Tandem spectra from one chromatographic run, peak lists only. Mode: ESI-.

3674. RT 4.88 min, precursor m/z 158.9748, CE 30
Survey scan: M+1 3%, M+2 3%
large: 100.9333
small: 101.9334 / 158.9748

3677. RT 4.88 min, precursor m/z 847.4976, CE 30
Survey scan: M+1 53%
large: 503.2427 / 547.2325 / 488.2192
small: 504.2461 / 548.2356 / 489.2226 / 225.0065 / 474.2036 / 299.2578 / 475.2100 / 460.1846 / 721.3811 / 473.1953 / 164.9852

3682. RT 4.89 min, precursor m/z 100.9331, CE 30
large: 100.9332
small: 73.0292

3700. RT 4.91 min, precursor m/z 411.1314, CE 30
large: 130.0868
small: 411.1326 / 254.2116 / 131.0906 / 96.9598 / 226.2169 / 366.3358

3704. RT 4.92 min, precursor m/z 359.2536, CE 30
large: 359.2584
small: 185.1185 / 59.0131 / 299.2559 / 260.9631 / 63.0437

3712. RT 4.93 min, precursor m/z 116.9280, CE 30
large: 116.9281
small: 73.0292 / 99.9254 / 99.0084

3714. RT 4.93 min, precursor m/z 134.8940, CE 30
large: 134.8942
small: 75.0085 / 107.0500 / 115.0205 / 99.9257 / 92.0499

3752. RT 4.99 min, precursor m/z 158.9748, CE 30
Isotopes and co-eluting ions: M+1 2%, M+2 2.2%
large: 100.9333
small: 101.9334 / 158.9749

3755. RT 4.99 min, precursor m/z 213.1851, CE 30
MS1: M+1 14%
large: 213.1851
small: 180.8584

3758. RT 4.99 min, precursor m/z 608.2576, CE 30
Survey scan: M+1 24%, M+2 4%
large: 297.2423 / 487.2484 / 531.2380 / 488.2517 / 309.2059 / 532.2410 / 472.2248
small: 502.1986 / 460.2235 / 473.2283 / 298.2457 / 475.2399 / 503.1993 / 251.1643 / 548.2405 / 211.1331 / 476.2589 / 295.2265 / 461.2263 / 311.2218 / 563.2656 / 291.1953

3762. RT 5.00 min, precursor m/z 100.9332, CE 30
large: 100.9332
small: 99.9255 / 101.0241

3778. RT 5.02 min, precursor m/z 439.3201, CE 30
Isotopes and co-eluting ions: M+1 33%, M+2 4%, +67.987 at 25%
large: 439.3198
small: 96.9597 / 180.0660 / 98.9557 / 162.8930 / 277.2163 / 301.0051 / 396.2909 / 297.2429 / 98.9638

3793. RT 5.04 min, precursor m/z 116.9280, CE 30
large: 116.9281
small: 73.0292 / 99.9254 / 99.0085

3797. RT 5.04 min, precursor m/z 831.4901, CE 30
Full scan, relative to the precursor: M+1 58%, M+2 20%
large: 831.4891
small: 225.0065 / 164.9856 / 575.2508 / 537.2712 / 94.9805 / 277.2162 / 152.9852 / 206.9962 / 255.2319 / 148.9908 / 125.0240 / 134.9753 / 293.2108 / 576.2505

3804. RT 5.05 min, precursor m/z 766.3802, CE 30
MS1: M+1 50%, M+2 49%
large: 540.2692 / 524.2745 / 508.2795 / 204.1385
small: 334.1393 / 277.2161 / 541.2726 / 766.3740 / 525.2773 / 232.1332 / 509.2831 / 733.3818 / 278.2195 / 318.1448 / 255.2320 / 437.2789 / 507.2714 / 698.4158 / 248.1285 / 714.4106 / 453.2742 / 438.2465

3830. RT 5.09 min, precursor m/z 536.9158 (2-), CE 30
large: 293.2104 / 243.1953
small: 122.9850 / 255.2325 / 536.9146 / 257.1743 / 500.9391 / 281.2501 / 277.2152 / 586.4986 / 279.2334 / 299.2588 / 130.8995 / 299.9657 / 282.2450 / 117.8976 / 119.5337 / 227.1261

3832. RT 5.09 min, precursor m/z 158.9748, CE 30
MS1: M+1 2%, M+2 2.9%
large: 100.9333
small: 101.9334 / 158.9748

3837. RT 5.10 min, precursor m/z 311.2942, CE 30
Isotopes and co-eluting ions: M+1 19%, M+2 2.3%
large: 311.2942
small: 183.0121

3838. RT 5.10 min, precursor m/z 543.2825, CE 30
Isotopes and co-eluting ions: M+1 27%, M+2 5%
large: 543.2819
small: 96.9597 / 61.9881 / 439.3194

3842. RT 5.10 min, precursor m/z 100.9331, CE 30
large: 100.9332
small: 99.9254

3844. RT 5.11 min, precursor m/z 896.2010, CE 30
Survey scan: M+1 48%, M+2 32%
large: 311.1673 / 113.0243 / 277.2164 / 279.2307
small: 312.1663 / 208.7933

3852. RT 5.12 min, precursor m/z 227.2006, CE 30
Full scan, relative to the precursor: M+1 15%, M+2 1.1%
large: 227.2007
small: 227.2600 / 227.2468 / 227.1411

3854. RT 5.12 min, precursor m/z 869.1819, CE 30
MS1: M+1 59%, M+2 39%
large: 515.2427 / 823.4280 / 783.3948 / 225.0069
small: 743.3696 / 311.1682 / 559.2456 / 851.4579 / 741.3857 / 742.3984 / 673.3211 / 659.3116 / 500.2172 / 279.2314 / 277.2177 / 631.2750 / 227.1997 / 687.3376 / 101.0236 / 341.0503 / 824.4467 / 223.0301

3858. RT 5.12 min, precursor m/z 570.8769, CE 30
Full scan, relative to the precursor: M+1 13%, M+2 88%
large: 61.9881 / 96.9598
small: 491.2103 / 225.2220 / 271.2256 / 314.2707 / 395.1393 / 326.2700 / 255.2328 / 267.2337 / 298.2472 / 534.9019 / 113.0244 / 89.0243 / 256.9969 / 299.2521 / 527.2162 / 152.9965 / 291.1949 / 253.2180 / 433.0461 / 277.2161

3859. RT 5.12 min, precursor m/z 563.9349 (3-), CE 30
large: 542.2704 / 542.7720
small: 470.2500 / 795.4489 / 470.7524 / 277.2158 / 923.4896 / 293.2114 / 1009.5284 / 796.4515 / 490.2656 / 521.2679 / 397.2206 / 924.4995 / 327.2140 / 239.2010 / 633.3943 / 479.1970 / 285.2069 / 255.2327 / 295.2265 / 477.1775

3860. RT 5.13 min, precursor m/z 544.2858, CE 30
large: 544.2853
small: 96.9597 / 61.9881

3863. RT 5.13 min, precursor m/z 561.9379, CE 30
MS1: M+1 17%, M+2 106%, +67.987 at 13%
large: 61.9881
small: 96.9599 / 283.2628 / 80.9650

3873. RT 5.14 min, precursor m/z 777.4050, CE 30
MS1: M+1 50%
large: 100.9335 / 158.9754 / 225.0073 / 583.3643 / 311.1684 / 524.2745 / 255.2302 / 525.2758 / 526.2833 / 506.2597
small: 89.0244 / 277.2169 / 476.2713 / 152.9967 / 375.2208 / 509.2717 / 227.2000 / 113.0248 / 465.3634

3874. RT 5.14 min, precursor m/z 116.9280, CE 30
large: 116.9281
small: 73.0293 / 99.9254 / 99.0086

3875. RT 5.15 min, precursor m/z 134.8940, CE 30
large: 134.8942
small: 99.9253 / 75.0086

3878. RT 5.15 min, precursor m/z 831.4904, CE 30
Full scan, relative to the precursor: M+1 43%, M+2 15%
large: 831.4896
small: 225.0065 / 116.9282 / 164.9857 / 575.2506 / 94.9806 / 537.2720 / 255.2320 / 152.9850 / 148.9908 / 206.9964 / 311.1675 / 125.0240 / 277.2153 / 134.9752 / 226.0091 / 576.2529 / 241.0108 / 101.0241 / 136.9909

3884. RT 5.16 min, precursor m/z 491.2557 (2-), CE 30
large: 470.2500 / 470.7516 / 795.4495 / 277.2162
small: 923.4967 / 491.2605 / 796.4520 / 471.2535 / 924.4998 / 295.2267 / 213.1490 / 231.1592 / 633.3977 / 397.2205 / 278.2198 / 113.0239 / 171.0060 / 152.9956 / 797.4559 / 168.0659 / 397.7217 / 777.4386

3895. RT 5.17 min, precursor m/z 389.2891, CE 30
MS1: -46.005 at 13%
large: 130.0869
small: 128.1077

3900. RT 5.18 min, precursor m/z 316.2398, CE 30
large: 301.0299
small: 300.0255 / 178.9984 / 269.2477 / 302.0326 / 151.0037 / 137.0244 / 75.0086 / 78.9583 / 91.0217 / 273.0352 / 270.2496 / 225.0055 / 190.8443

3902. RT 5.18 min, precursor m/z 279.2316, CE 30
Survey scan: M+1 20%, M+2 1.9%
large: 279.2317
small: 279.3129 / 279.1512

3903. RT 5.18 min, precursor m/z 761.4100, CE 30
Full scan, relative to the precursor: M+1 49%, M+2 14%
large: 279.2321 / 269.2475 / 100.9333 / 255.2307 / 281.2454
small: 295.2643 / 390.3015 / 158.9754 / 280.2370 / 371.3160 / 271.2272 / 152.9958 / 476.2734 / 96.9598 / 508.2772 / 130.0874 / 391.2981 / 296.2668 / 698.4136 / 133.9296 / 644.8572

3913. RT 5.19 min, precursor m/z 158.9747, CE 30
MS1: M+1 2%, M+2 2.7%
large: 100.9332
small: 101.9334 / 158.9748

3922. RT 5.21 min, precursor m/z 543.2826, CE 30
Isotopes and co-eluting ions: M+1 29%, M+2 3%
large: 543.2817
small: 96.9597 / 61.9881

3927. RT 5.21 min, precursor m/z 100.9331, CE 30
large: 100.9332
small: 99.9254

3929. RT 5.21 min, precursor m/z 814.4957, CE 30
large: 225.0066 / 559.2557 / 533.2524 / 164.9855 / 489.2635
small: 474.2405 / 534.2562 / 537.2726 / 94.9806 / 490.2670 / 152.9856 / 814.4905 / 475.2431 / 206.9960 / 148.9908 / 134.9752 / 277.2155 / 125.0237 / 279.2320 / 87.0085 / 101.0242 / 255.2323

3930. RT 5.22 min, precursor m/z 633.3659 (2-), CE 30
large: 633.3637
small: 495.2250 / 496.2260 / 283.0249 / 255.2321 / 535.1548 / 279.2322

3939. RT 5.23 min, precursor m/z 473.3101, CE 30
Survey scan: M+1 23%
large: 279.2319
small: 280.2353 / 61.9881

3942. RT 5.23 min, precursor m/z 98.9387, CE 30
large: 98.9388
small: 55.0188 / 71.0135

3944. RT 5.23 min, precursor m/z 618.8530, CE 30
large: 504.2147 / 519.2380 / 445.2013
small: 518.2301 / 459.2156 / 96.9598 / 587.2640 / 460.2243 / 487.2108 / 279.2300

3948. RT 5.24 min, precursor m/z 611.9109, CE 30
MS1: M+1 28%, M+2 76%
large: 96.9599 / 331.2469 / 279.2310 / 299.2589 / 311.2222
small: 67.9222 / 329.2325 / 297.2425 / 313.2362 / 300.2607 / 331.0470 / 332.2520 / 68.0335 / 211.1340 / 67.9438 / 171.1014 / 255.2316 / 203.9638 / 79.9576 / 80.9646 / 300.9477 / 349.8624

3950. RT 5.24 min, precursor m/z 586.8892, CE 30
large: 309.2058 / 277.2161 / 251.1641 / 61.9881 / 291.1954
small: 197.1175 / 327.2165 / 209.1538 / 211.1334 / 223.1698 / 233.1538 / 221.1537 / 171.1019 / 293.2085 / 96.9597 / 273.1845 / 111.0810 / 295.2255 / 279.2320 / 195.1378 / 183.1378

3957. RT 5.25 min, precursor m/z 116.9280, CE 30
large: 116.9281
small: 73.0292 / 99.9254 / 99.0085

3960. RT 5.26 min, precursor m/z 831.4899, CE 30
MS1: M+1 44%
large: 831.4899
small: 225.0065 / 575.2498 / 164.9857 / 94.9806 / 537.2715 / 255.2322 / 152.9849 / 100.9333 / 148.9908 / 277.2166 / 206.9959 / 134.9752 / 311.1660 / 116.9282 / 795.4553 / 125.0239 / 576.2545 / 241.2160 / 241.0108 / 96.9597 / 101.0241

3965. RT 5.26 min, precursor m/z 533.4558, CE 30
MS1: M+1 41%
large: 474.2405 / 489.2642
small: 475.2439 / 490.2664 / 179.0342 / 279.2321 / 369.3346 / 333.1313 / 515.2664 / 221.0805 / 253.2152 / 335.1490 / 61.9882 / 222.0878 / 96.9600 / 125.0242 / 59.0138 / 277.2170 / 177.0924 / 460.2223 / 473.3827 / 446.2123

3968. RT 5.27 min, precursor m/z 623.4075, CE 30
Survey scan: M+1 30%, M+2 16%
large: 277.2162 / 309.2057 / 587.4296
small: 588.4336 / 197.1176 / 211.1332 / 291.1956 / 251.1642 / 278.2199 / 310.2090 / 327.2174 / 96.9597 / 111.0814 / 171.1027 / 273.1860 / 209.1540 / 233.1545 / 292.2000 / 223.1693 / 295.2281 / 100.9331 / 181.1228

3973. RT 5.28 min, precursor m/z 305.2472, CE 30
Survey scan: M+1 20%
large: 305.2473
small: 305.3397 / 305.1561 / 305.3185

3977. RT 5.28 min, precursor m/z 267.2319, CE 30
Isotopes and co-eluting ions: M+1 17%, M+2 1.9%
large: 267.2317
small: 267.3069 / 267.1554

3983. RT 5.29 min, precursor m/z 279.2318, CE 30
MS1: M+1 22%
large: 279.2317
small: 261.2215

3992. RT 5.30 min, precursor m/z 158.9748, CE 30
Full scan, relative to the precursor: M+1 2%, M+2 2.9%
large: 100.9332
small: 101.9333 / 158.9748

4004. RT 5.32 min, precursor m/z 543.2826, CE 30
large: 543.2819 / 271.2267
small: 225.2215 / 96.9597 / 272.2301 / 61.9880

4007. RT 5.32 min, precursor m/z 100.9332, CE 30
large: 100.9332
small: 99.9255

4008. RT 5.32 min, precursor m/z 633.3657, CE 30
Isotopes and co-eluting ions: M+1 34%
large: 633.3647 / 96.9597
small: 495.2253 / 496.2280 / 255.2317

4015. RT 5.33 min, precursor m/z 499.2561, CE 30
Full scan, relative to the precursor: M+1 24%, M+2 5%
large: 499.2560
small: 96.9597

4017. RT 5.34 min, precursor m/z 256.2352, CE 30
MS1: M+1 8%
large: 256.2352
small: 211.2060

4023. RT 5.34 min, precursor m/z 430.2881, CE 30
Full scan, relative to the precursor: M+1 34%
large: 392.3155 / 297.2423 / 130.0868 / 393.3188 / 163.0756 / 298.2451
small: 152.9952 / 394.3238 / 131.0905 / 176.8583 / 311.2934 / 118.9801 / 160.8636 / 159.8925 / 164.0799 / 348.3259 / 399.1202 / 75.0086 / 281.2481 / 78.9591 / 398.1240 / 160.8923

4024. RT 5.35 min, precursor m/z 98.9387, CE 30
large: 98.9388
small: 55.0188 / 71.0136

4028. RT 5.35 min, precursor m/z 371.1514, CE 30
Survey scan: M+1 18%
large: 100.9332
small: 101.9333 / 325.3096

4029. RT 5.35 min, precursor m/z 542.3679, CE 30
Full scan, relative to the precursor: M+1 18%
large: 271.2266
small: 225.2215

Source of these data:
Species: Medicago sativa (alfalfa silage)
Acquired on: Thermo Orbitrap Exploris 120
Sample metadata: treatment: Lactiplantibacillus plantarum BX62 inoculation; method: negative mode; material: alfalfa silage; sample source: BX62 Silage; factor: BX62 inoculation; chromatography: Reversed phase; Phenomenex Kinetex HILIC (50 x 2.1 mm, 2.6 μm)
Data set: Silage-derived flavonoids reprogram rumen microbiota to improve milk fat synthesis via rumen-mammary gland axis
